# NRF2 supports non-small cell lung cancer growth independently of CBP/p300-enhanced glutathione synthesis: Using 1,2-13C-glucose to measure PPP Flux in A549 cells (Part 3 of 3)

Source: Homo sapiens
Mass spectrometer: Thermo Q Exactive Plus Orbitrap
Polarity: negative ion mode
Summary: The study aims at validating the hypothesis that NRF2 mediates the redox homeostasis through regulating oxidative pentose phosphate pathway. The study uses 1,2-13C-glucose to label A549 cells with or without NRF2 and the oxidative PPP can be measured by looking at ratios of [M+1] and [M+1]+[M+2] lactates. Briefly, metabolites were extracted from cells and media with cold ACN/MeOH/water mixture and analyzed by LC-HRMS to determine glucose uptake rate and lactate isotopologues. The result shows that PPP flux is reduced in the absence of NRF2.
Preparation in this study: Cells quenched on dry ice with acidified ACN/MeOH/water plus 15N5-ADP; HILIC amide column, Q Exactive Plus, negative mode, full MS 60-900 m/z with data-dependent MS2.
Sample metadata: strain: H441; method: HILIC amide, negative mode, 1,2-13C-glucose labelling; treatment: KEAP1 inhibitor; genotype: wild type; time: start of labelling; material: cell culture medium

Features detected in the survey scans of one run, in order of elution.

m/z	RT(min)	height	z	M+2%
248.994	2.25	7.5e4	-	-
119.016	2.25	5.4e5	-	-
249.100	2.25	2.8e5	-	-
349.251	2.25	1.0e5	1	-
392.846	2.25	8.5e4	-	-
60.031	2.25	7.7e4	-	-
60.019	2.26	1.1e5	-	-
109.040	2.26	3.9e5	-	-
129.091	2.26	2.2e5	-	-
132.056	2.26	2.0e5	-	-
145.051	2.26	1.6e5	-	-
159.066	2.26	1.1e5	-	-
195.810	2.26	8.6e4	-	-
209.948	2.27	3.3e5	-	-
182.929	2.27	2.9e5	-	-
116.971	2.27	1.2e5	-	-
184.927	2.27	1.1e5	-	-
155.910	2.27	8.5e4	-	-
61.019	2.27	7.7e4	-	-
60.019	2.28	1.3e5	-	-
125.899	2.28	7.0e4	-	-
381.882	2.30	1.7e5	-	-
248.846	2.30	2.5e5	-	-
127.000	2.31	5.7e5	-	-
383.881	2.31	1.6e5	-	-
116.971	2.32	8.4e4	-	-
135.030	2.33	1.1e5	-	-
249.097	2.33	1.6e5	-	-
306.058	2.33	7.4e4	-	-
107.035	2.34	3.4e5	-	-
132.056	2.34	2.4e5	-	-
145.051	2.34	2.0e5	-	-
120.056	2.34	1.9e5	-	-
130.040	2.34	1.7e5	-	-
125.899	2.35	7.4e4	-	-
91.029	2.36	8.5e5	-	-
109.040	2.36	8.2e5	1	-
107.035	2.36	6.0e5	-	-
145.051	2.36	4.8e5	-	-
132.056	2.36	4.7e5	-	-
